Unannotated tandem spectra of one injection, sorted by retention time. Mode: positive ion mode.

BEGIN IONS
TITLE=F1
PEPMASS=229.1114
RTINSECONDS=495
55.0575 50
56.0494 100
67.0543 100
70.0704 50
84.0781 100
89.9517 50
93.0801 50
95.0428 50
126.0761 50
141.0851 43
141.8607 43
141.9947 43
144.0940 43
144.9404 43
146.9234 100
147.8874 43
148.0772 43
193.0806 100
END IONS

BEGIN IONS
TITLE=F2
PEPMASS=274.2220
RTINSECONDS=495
70.0634 25
74.0705 25
84.0472 50
86.0978 50
97.9515 25
112.1147 75
129.1049 25
144.1008 50
150.9711 25
171.0904 21
173.1055 21
173.8052 21
181.0607 25
200.1429 50
218.1917 25
220.9217 100
257.1920 75
258.8625 25
END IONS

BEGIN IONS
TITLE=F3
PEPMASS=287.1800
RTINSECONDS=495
43.0195 50
60.0459 50
70.0657 50
83.0529 50
84.0885 50
86.0992 50
104.1126 50
108.0452 50
112.0909 50
116.0761 50
141.0701 50
184.0667 50
184.9754 50
204.9450 50
209.0090 50
210.0098 50
214.9426 100
269.0869 100
END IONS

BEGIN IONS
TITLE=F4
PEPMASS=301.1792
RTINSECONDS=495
44.9497 9
70.0669 18
72.0822 45
85.0772 100
104.1126 9
116.0761 9
125.0085 9
126.0114 9
127.0880 9
130.9333 27
142.9559 9
146.0389 9
149.9523 9
156.1520 36
180.9738 9
184.0781 18
186.1221 9
218.9418 18
END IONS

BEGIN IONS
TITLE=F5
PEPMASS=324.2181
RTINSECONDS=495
46.0655 80
85.0759 40
101.0835 20
112.0567 40
130.0504 40
149.0313 40
158.0315 20
178.1077 20
184.0724 20
185.0633 20
186.0300 40
192.1210 40
220.1203 20
238.9426 20
265.1386 100
266.0249 40
269.8136 20
271.7354 20
END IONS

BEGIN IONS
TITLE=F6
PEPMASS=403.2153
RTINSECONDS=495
84.0833 20
85.0785 10
112.0522 10
113.0481 10
127.0896 10
150.0969 10
156.1608 10
258.1891 100
288.1463 20
296.1161 20
305.0409 20
313.2270 20
332.1490 30
349.1977 20
357.2270 20
359.2140 20
385.2120 20
403.2170 64
END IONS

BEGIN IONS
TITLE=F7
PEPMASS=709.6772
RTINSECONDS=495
60.0459 43
70.0657 20
84.0846 15
102.0579 25
106.0532 100
129.1049 45
217.0928 21
635.5490 20
655.5732 40
655.7748 97
655.9799 55
656.1779 12
657.9647 27
661.1843 26
661.3722 48
661.5746 15
707.3926 46
707.5383 17
END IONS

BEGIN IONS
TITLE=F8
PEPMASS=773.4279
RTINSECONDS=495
106.0532 40
211.1478 20
217.0804 40
246.0397 20
263.1811 20
635.3436 40
655.5732 40
655.7748 100
655.9728 40
656.1815 40
656.3760 40
657.9575 40
661.1770 60
661.3830 40
707.2505 40
707.5421 40
761.2448 40
769.9279 40
END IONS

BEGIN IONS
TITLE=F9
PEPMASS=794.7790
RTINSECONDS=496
50.0683 50
85.0656 50
129.1065 100
184.0876 50
203.1664 50
236.0038 50
298.1317 50
315.1152 50
317.2018 50
352.4090 50
354.2159 50
413.1260 50
492.1722 50
531.6702 50
579.0057 50
707.5309 100
773.8363 100
794.7903 100
END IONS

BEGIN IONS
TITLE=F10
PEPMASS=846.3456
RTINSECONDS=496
81.9742 20
229.8396 20
259.0095 20
314.1380 20
324.7476 20
325.1276 60
343.1419 100
390.8039 20
455.6704 20
468.8107 20
475.4524 20
487.1964 20
505.2057 20
773.6487 40
794.4496 40
794.6199 80
794.7784 60
837.4973 40
END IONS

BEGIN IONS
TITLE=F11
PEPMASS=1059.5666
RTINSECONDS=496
71.0076 50
147.1176 50
216.2075 50
325.1276 50
337.6786 50
345.0110 50
371.7281 50
444.0012 50
451.3935 50
556.2253 50
643.6420 50
674.1518 50
681.7740 50
682.8056 50
688.3953 50
794.7784 100
846.7877 100
1059.5729 100
END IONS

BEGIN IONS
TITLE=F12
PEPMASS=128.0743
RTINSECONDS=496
41.0398 13
41.9824 4
43.0297 4
44.0525 4
44.9836 4
47.9083 4
48.8998 4
49.9391 4
50.0623 4
51.8996 4
51.9998 4
53.0172 4
54.0382 4
54.8918 4
55.0564 100
72.0631 4
82.0684 65
83.0069 4
END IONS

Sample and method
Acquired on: ABI Sciex 6600 TripleTOF
Preparation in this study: Cells extracted with acetonitrile:methanol:water 2:2:1 with labeled internal standards, homogenized, sonicated, dried, reconstituted in 50% acetonitrile; HILIC (BEH Amide) UPLC with TripleTOF 6600 IDA, positive mode.
Sample: run type: pooled QC; sample source: MCF-7 cell; material: Breast cancer cells; treatment: quality control; chromatography: Reversed phase; ACQUITY UPLC BEH Amide (100 x 2.1mm,1.7um)
Project: Untargeted metabolomic profile in control and YEATS4 knockdown MCF-7 cells
